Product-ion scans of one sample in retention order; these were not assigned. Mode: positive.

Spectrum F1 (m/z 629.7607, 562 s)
strong (>30%): 99.0852 108.0916 115.0791 117.0959 157.1278 175.1384 233.1795 313.2042 355.0766 389.2515 447.2866 505.3360 551.3080 605.4056 610.4066 626.4293 626.9212
medium (5-30%): 87.0489

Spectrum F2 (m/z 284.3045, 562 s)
strong (>30%): 70.0711 83.0911 84.0857 266.2888
medium (5-30%): 69.0749 81.0769 95.0873 97.1057 98.1018 111.1208 112.1163 140.1469 224.2428 267.2910

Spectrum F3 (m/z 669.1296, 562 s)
strong (>30%): 89.0645 99.0856 115.0804 117.0956 133.0903 157.1263 175.1360 177.1176 389.2518 447.2916 505.3350 563.3791 611.3625 666.0847 666.4288 666.7621
medium (5-30%): 108.0904 553.3159

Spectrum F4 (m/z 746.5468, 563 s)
strong (>30%): 744.8472
medium (5-30%): 99.0854 115.0801 117.0958 157.1087 157.1267 175.1369 186.1286 233.1781 313.2017 389.2545 447.2965 448.2990 505.3371 563.3802 621.4178 679.4565 737.5026

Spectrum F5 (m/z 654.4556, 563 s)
strong (>30%): 89.0640 99.0868 117.0952 133.0908 157.1273 175.1380 233.1790 389.2537 447.2904 505.3334 551.3412 563.3740 651.4158 651.7465 652.0789 652.4203
medium (5-30%): 115.0791 621.4224

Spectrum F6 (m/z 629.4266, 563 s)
strong (>30%): 87.0490 108.0901 117.0959 157.1259 313.2026 389.2526 447.2906 621.4181 626.4341
medium (5-30%): 115.0819 133.0909 175.1395 331.2150 355.0711 505.3353 563.3759 605.4115 605.7371

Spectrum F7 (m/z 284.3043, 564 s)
strong (>30%): 70.0707 83.0903 84.0857 266.2892
medium (5-30%): 69.0747 97.1063 98.1019 228.8981

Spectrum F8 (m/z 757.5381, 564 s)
strong (>30%): 99.0862 115.0807 117.0959 157.1091 157.1267 175.1365 186.1292 233.1782 389.2519 447.2957 505.3336 563.3799 621.4186 679.4615 737.4986 754.7590 755.4644
medium (5-30%): 313.2052

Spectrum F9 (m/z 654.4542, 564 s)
strong (>30%): 87.0501 117.0953 133.0887 157.1257 175.1364 177.1167 389.2516 447.2905 505.3310 567.3428 625.3825 651.4247 651.7455
medium (5-30%): 89.0645 115.0795 393.2191 563.3719 635.4222

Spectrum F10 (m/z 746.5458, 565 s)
strong (>30%): 744.8489
medium (5-30%): 99.0853 115.0805 117.0954 157.1263 175.1371 186.1277 233.1791 313.2000 331.2108 389.2533 447.2953 505.3349 563.3772 564.3820 621.4169 679.4614 737.5071

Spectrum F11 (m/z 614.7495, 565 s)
strong (>30%): 99.0849 117.0960 133.0906 157.1275 175.1372 389.2466 447.2949 505.3398 563.3843 595.4016
medium (5-30%): 87.0498 89.0633 313.2024 331.2106 371.2390 476.2938 611.4218 612.4099

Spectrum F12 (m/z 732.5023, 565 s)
strong (>30%): 87.0487 99.0851 108.0905 115.0805 117.0959 133.0909 137.1113 157.1274 175.1373 233.1790 505.3334 728.9963 729.4882
medium (5-30%): 177.1178 447.2857 563.3737 678.1140 678.4433

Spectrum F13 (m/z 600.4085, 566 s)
strong (>30%): 81.0338 87.0497 99.0854 103.0463 108.0910 117.0963 133.0936 157.1266 175.1363 177.1180 389.2530 403.2393 409.2722 447.2920 505.3425 563.3698 580.7288 598.8846

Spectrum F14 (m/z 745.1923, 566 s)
strong (>30%): 745.1818
medium (5-30%): 117.0959 175.1368 186.1304 233.1779 331.2120 389.2526 447.2960 505.3349 563.3786 621.4165 679.4637 737.5009 741.4807 741.8195 742.1526 742.4896 742.8250

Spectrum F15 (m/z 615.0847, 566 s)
strong (>30%): 87.0483 99.0835 115.0798 117.0958 133.0901 157.1259 175.1381 389.2519 447.2919 613.3966
medium (5-30%): 89.0648 108.0888 233.1776 331.2079 419.2657 475.8173 505.3354 611.9251

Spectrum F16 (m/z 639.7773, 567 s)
strong (>30%): 87.0493 99.0856 108.0903 115.0808 117.0949 133.0914 175.1377 349.1882 389.2527 447.2965 505.3347 581.3502 621.4192 636.4168 637.4277 637.6853 637.9332 638.1847

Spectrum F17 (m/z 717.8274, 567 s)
strong (>30%): 87.0488 89.0648 99.0851 115.0799 117.0957 133.0906 157.1268 175.1365 177.1165 233.1777 447.2920 505.3342 663.7729 714.7910 715.1245 715.4623 715.7879 716.2111

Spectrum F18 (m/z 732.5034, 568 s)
strong (>30%): 87.0487 99.0859 108.0904 115.0793 117.0956 137.1121 157.1274 175.1369 233.1792 389.2540 505.3320 728.9979 729.4973
medium (5-30%): 133.0913 447.2896 679.4604 717.8099 729.7990

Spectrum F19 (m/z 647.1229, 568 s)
strong (>30%): 117.0955 133.0900 175.1362 389.2495 447.2913 505.3229 563.3734 644.0878 644.4231 644.7537
medium (5-30%): 87.0495 233.1786 331.2102 349.1870 621.4161 624.7495 625.0839 645.0839

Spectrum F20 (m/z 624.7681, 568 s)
strong (>30%): 622.0305
medium (5-30%): 540.0099 623.0314
weak (<5%): 87.0492 117.0958 175.1382 477.9891 558.0128

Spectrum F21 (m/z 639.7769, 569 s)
strong (>30%): 87.0500 99.0850 115.0805 117.0950 133.0902 157.1268 175.1378 233.1785 349.1874 389.2509 447.2941 505.3390 563.3792 595.3687 637.4282 637.6785 637.9283 638.1801

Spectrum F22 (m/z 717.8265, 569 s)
strong (>30%): 87.0480 99.0849 115.0790 117.0954 133.0906 157.1255 166.0954 175.1371 177.1164 233.1761 447.2948 663.4409 663.7657 664.1104 702.8040 714.7881 715.1174 715.4616

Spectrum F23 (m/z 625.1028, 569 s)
strong (>30%): 622.0297
medium (5-30%): 477.9910 540.0076 623.0332
weak (<5%): 117.0957 175.1367 475.9916 505.3349 558.0161

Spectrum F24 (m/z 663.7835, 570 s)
strong (>30%): 87.0490 99.0856 115.0803 117.0957 133.0903 157.1276 175.1349 233.1781 389.2490 447.2913 505.3402 621.4240 639.4233 639.7623 644.4200 660.1947 661.4562 661.9558

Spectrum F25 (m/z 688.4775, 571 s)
strong (>30%): 89.0655 99.0855 115.0796 117.0953 133.0898 157.1262 175.1382 389.2521 417.2635 447.2948 684.9628 685.2116 685.4572 685.7105 685.7725 685.9626 686.1087 686.4426

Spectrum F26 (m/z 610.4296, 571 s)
strong (>30%): 87.0486 89.0655 108.0909 115.0807 117.0942 133.0901 157.1274 175.1362 319.1749 377.2157 389.2514 435.2571 447.2959 505.3364 551.3443 563.3754
medium (5-30%): 331.2119 468.2987

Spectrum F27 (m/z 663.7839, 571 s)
strong (>30%): 87.0499 99.0855 117.0948 133.0896 157.1265 175.1364 233.1788 389.2514 505.3336 610.0763 639.4266 639.7620 660.2056 660.4481 660.9323 661.1812 661.4400 661.9549

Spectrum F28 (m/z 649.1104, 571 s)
strong (>30%): 87.0493 108.0904 115.0818 117.0954 133.0896 157.1281 175.1373 186.1299 233.1765 331.2128 389.2535 447.2943 505.3344 563.3702 624.7472 625.0836 625.4232 647.4359

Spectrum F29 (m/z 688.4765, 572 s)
strong (>30%): 99.0849 115.0799 117.0959 133.0891 157.1265 175.1376 684.9681 685.2152 685.4543 685.7137
medium (5-30%): 87.0493 89.0645 177.1152 233.1778 634.4175 685.7704 685.9637 686.1149

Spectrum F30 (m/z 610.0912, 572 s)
strong (>30%): 99.0856 108.0900 115.0801 117.0955 157.1258 175.1375 377.2160 389.2532 447.2953 505.3344 563.3773
medium (5-30%): 133.0908 186.1305 233.1786 331.2139 371.2449 468.3004 551.3458

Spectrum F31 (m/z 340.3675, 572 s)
strong (>30%): 88.0808
medium (5-30%): 85.1059 270.3133 296.1509

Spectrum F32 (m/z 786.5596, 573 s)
strong (>30%): 99.0862 115.0804 117.0952 157.1255 175.1370 186.1290 233.1783 389.2553 447.2980 505.3370 563.3782 621.4191 679.4629 732.4849 732.8222 737.4977 766.1767 766.5045

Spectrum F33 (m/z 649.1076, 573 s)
strong (>30%): 117.0951 133.0901 175.1358 389.2545 447.2925 505.3437 563.3785 624.7535 625.0853 647.4340
medium (5-30%): 87.0489 99.0861 157.1246 313.2034 409.2718 429.2880 595.3948 625.4091

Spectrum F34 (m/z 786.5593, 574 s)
strong (>30%): 99.0850 115.0801 117.0952 157.1083 157.1257 175.1371 233.1776 389.2545 447.2954 505.3365 563.3789 621.4197 679.4620 732.1476 737.4985 766.1719 766.5101 766.8396

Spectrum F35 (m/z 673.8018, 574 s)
strong (>30%): 87.0501 99.0852 117.0947 133.0906 175.1383 670.7632 671.9368 672.1882
medium (5-30%): 89.0646 115.0796 137.1109 157.1252 233.1781 447.2912 670.4478 670.7071 671.0975 671.4387

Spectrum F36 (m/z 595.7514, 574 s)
strong (>30%): 87.0483 89.0642 108.0925 115.0789 117.0949 137.1101 175.1365 233.1782 313.2024 333.1902 389.2550 391.2326 447.2946 449.2762 505.3341 563.3725 565.3611 579.3745

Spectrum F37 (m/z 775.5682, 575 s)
strong (>30%): 117.0957 157.1260 175.1370 233.1791 389.2534 447.2940 505.3354 563.3780 621.4185 679.4593 737.5053
medium (5-30%): 99.0846 115.0800 157.1071 186.1271 331.2119 564.3785 622.4243

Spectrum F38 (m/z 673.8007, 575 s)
strong (>30%): 87.0483 99.0843 117.0952 133.0899 157.1262 175.1358 389.2553 447.2932 505.3307 563.3755 671.9387 672.1876
medium (5-30%): 89.0643 115.0808 233.1794 371.2417 451.2560 670.7647

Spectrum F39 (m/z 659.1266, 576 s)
strong (>30%): 87.0492 89.0649 99.0858 108.0912 115.0791 117.0954 133.0891 157.1276 175.1368 177.1154 233.1790 389.2562 447.2917 505.3370 535.3489 563.3771 656.0864 656.4209

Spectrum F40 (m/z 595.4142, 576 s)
strong (>30%): 99.0835 103.0430 108.0900 117.0954 157.1266 175.1366 233.1759 389.2569 391.2303 433.2427 447.2950 449.2707 475.3098 505.3385 507.3136 563.3737
medium (5-30%): 310.3141 592.4032

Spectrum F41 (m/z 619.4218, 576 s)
strong (>30%): 477.9891 540.0068 558.0176
medium (5-30%): 108.0908 115.0794 117.0953 157.1264 175.1369 313.2025 389.2532 393.9753 415.9748 447.2955 455.9920 476.0005 505.3332 595.4012 617.4130

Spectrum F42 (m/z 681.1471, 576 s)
strong (>30%): 117.0960 133.0895 175.1374 389.2516 393.2122 440.2706 447.2919 505.3360 658.7719 659.1087 678.1065 678.4410 678.7766 679.1088 679.4529
medium (5-30%): 498.3127 659.4459 677.7552

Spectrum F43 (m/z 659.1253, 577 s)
strong (>30%): 87.0496 99.0849 115.0799 117.0949 133.0909 157.1265 175.1373 233.1773 349.1843 389.2532 407.2270 447.2958 505.3349 563.3783 621.4174 639.4062 656.4247 656.7540

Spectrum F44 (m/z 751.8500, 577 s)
strong (>30%): 87.0491 99.0855 115.0795 117.0954 133.0913 157.1269 175.1371 233.1775 447.2934 505.3298 621.4188 697.4537 737.4976 749.4841
medium (5-30%): 144.0812 389.2443 563.3729 748.8140

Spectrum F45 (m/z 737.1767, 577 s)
strong (>30%): 87.0490 99.0871 117.0954 133.0896 157.1282 175.1362 177.1172 389.2520 409.2715 438.2891 447.2927 496.3376 683.1100 683.4431 734.1267 734.4750 734.8021 735.4990

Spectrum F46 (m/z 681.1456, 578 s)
strong (>30%): 117.0955 175.1399 389.2505 447.2946 505.3309 658.7737 659.1056 659.4435 677.7650 678.1077 678.4408 678.7798 679.4532
medium (5-30%): 115.0803 233.1792 469.2960 563.3771 621.4188

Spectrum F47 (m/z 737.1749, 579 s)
strong (>30%): 87.0500 89.0644 99.0864 115.0797 117.0963 133.0915 157.1270 175.1367 177.1151 389.2547 438.2896 447.2885 467.3103 505.3385 682.7870 683.1142 734.4719 735.5012

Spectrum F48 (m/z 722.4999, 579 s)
strong (>30%): 99.0852 115.0799 117.0945 133.0908 157.1262 175.1363 233.1781 667.4552 668.1075 668.4551 673.4495 719.4595 719.7112 719.7946 720.1269
medium (5-30%): 89.0644 255.1613 719.9678

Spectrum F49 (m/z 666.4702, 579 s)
strong (>30%): 117.0956 175.1365 349.1859 389.2518 447.2907 476.3008 505.3271 563.3743 621.4236 644.1011 644.4330 644.7642 662.9606 663.0735 663.4355 663.7685 664.0995 664.4341

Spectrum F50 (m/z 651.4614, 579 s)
strong (>30%): 117.0957 175.1363 389.2515 447.2940 505.3373 648.4371 648.6882 648.7571 648.9382 649.0899 649.1889 649.4295 649.7586 649.9182
medium (5-30%): 409.2706 425.2630 454.2869 563.3755

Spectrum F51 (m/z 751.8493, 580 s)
strong (>30%): 87.0489 99.0855 108.0899 115.0792 117.0962 157.1251 175.1374 186.1277 233.1768 389.2493 447.2946 505.3372 563.3792 621.4205 679.4577 737.5015
medium (5-30%): 89.0647 722.1481

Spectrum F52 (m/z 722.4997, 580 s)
strong (>30%): 87.0495 99.0852 115.0791 117.0949 133.0903 157.1266 175.1373 177.1176 233.1795 505.3326 667.4471 668.1117 668.4378 668.7737 719.4667 719.8010
medium (5-30%): 89.0631 667.7966

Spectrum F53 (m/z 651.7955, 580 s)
strong (>30%): 117.0952 133.0907 175.1369 389.2545 447.2952 648.4362 648.6888 648.7607 648.9400 649.0928 649.1888 649.4307 649.9244 650.1713
medium (5-30%): 157.1265 313.2036 505.3356 649.7594

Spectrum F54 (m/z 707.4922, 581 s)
strong (>30%): 89.0651 99.0861 115.0805 117.0948 133.0895 157.1256 175.1372 177.1152 233.1787 447.2963 653.4240 703.8016 704.1229 704.7827 705.1196 705.4625 705.7814
medium (5-30%): 446.2862

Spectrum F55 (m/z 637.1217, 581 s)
strong (>30%): 117.0963 175.1361 233.1781 389.2540 447.2968 461.2950 490.3137 505.3354 634.0831 634.4166 634.7523 635.0905 635.4211
medium (5-30%): 115.0800 133.0898 380.2484 432.2755 563.3790

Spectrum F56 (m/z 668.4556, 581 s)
strong (>30%): 87.0492 115.0798 117.0960 175.1361 233.1770 331.2118 389.2480 447.2918 505.3330 534.3461 563.3712 621.4143 644.0956 644.4294 644.7626 665.9600 666.2072 666.4583

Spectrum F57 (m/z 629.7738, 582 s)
strong (>30%): 117.0956 175.1362 389.2526 447.2943 627.9078 628.1586
medium (5-30%): 87.0490 89.0648 99.0856 108.0913 115.0800 157.1265 493.3034 505.3351 551.3411 626.4266 626.6752 627.4233

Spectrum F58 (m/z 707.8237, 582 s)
strong (>30%): 89.0657 99.0850 108.0910 115.0802 117.0959 133.0903 157.1274 175.1373 177.1150 233.1772 405.2510 435.2584 454.2846 505.3323 653.4183 704.4514 704.7778 705.4537

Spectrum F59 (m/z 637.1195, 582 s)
strong (>30%): 117.0956 133.0902 175.1384 377.2175 380.2505 389.2522 409.2717 438.2904 447.2939 461.2920 490.3158 505.3359 563.3772 634.0820 634.4158 634.7513 635.1544 635.4089

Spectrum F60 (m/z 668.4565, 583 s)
strong (>30%): 117.0949 132.1055 157.1268 175.1367 233.1785 313.1999 389.2507 447.2913 476.3005 505.3331 563.3749 621.4178 644.1030 644.4263 644.7689 665.9623 666.2096 666.4618

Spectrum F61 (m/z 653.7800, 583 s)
strong (>30%): 87.0501 115.0791 117.0960 133.0904 157.1280 175.1374 233.1781 313.2028 371.2414 389.2534 447.2979 483.3087 505.3376 621.4189 629.4188 629.7547 630.0941 650.4218

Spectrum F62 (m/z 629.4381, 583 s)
strong (>30%): 99.0842 108.0905 117.0949 133.0906 157.1257 175.1362 371.2443 389.2541 439.2783 447.2952 505.3351 563.3761 621.4210 626.4199 626.6749 626.9249 627.1752 627.9113

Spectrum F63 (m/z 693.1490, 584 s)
strong (>30%): 87.0500 89.0638 99.0853 115.0799 117.0957 133.0903 157.1264 175.1368 177.1169 233.1778 389.2490 447.2901 638.7559 690.1044 690.4475 690.7783 690.9716 691.4723

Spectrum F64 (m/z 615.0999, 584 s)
strong (>30%): 87.0485 99.0850 115.0797 117.0959 157.1272 175.1362 233.1777 333.1904 389.2520 391.2296 417.2686 447.2951 449.2746 505.3359 506.3403 507.3116 563.3779 613.1430

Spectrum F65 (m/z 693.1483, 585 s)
strong (>30%): 87.0495 99.0847 115.0798 117.0953 133.0899 157.1260 175.1358 177.1177 233.1785 389.2488 393.2119 447.2939 461.2966 505.3341 563.3745 690.1133 690.4401 691.4785

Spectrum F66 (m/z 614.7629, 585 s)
strong (>30%): 87.0492 99.0844 108.0905 115.0788 117.0955 157.1255 175.1391 233.1788 331.2107 389.2498 405.2487 446.2874 447.2953 449.2706 463.2923 505.3357 563.3738 612.8979

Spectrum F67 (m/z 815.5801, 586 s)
strong (>30%): 117.0953 157.1077 175.1375 186.1287 233.1778 389.2522 447.2961 505.3350 563.3754 621.4203 679.4606 737.4977 756.5020 764.5324 795.5402 812.8890 813.2256 813.5600

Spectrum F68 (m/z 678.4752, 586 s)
strong (>30%): 117.0954 175.1362 675.4350 675.6897 675.9420 676.1945
medium (5-30%): 87.0485 99.0854 133.0891 157.1269 233.1776 361.2205 389.2518 419.2613 447.2929 461.2910 463.2912 676.4460

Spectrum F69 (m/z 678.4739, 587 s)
strong (>30%): 99.0853 108.0902 115.0799 117.0957 133.0898 157.1251 175.1375 675.4409 675.6935 675.9370 676.1915 676.4504
medium (5-30%): 87.0502 389.2488 447.2966 465.2700 505.3326 563.3783

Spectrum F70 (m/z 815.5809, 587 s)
strong (>30%): 117.0947 175.1378 389.2520 447.2943 505.3369 563.3785 621.4205 679.4627 756.1704 756.5044 756.8393 764.1962 764.5253 795.5405 812.8907 813.2271 813.5596 813.8933

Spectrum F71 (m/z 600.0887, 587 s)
strong (>30%): 87.0486 99.0838 108.0897 115.0797 117.0955 137.1111 157.1261 175.1375 233.1795 347.2099 361.2237 371.2411 389.2536 405.2471 447.2949 463.2879 505.3371 563.3785

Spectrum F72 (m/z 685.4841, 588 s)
strong (>30%): 117.0955 157.1265 175.1375 349.1822 389.2455 418.2567 447.2885 476.3009 505.3298 563.3660 663.4424 663.7780 682.0779 682.4292 682.7791 683.1143 683.4477 683.7830

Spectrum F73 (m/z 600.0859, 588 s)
strong (>30%): 87.0499 99.0866 108.0916 115.0807 117.0956 157.1257 175.1379 233.1778 313.1996 331.2150 380.2497 389.2545 395.2461 419.2636 447.2930 505.3392 563.3765 596.9201

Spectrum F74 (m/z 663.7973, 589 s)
strong (>30%): 115.0801 117.0960 133.0909 137.1126 157.1248 175.1367 233.1771 389.2535 447.2981 661.4345
medium (5-30%): 87.0489 108.0906 505.3386 535.3466 621.4197 644.4362 660.6760 661.0884

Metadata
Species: Mus musculus
Acquired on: impact
Preparation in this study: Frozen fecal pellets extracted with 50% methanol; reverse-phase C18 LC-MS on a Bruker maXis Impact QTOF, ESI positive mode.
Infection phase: post
Extract: 50% methanol
Health: healthy
Time: day 21 post-infection
Material: feces
Treatment: uninfected control
Method: LC-MS C18 positive ESI, maXis Impact
Latitude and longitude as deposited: 32.84 N, 117.26 W
Repository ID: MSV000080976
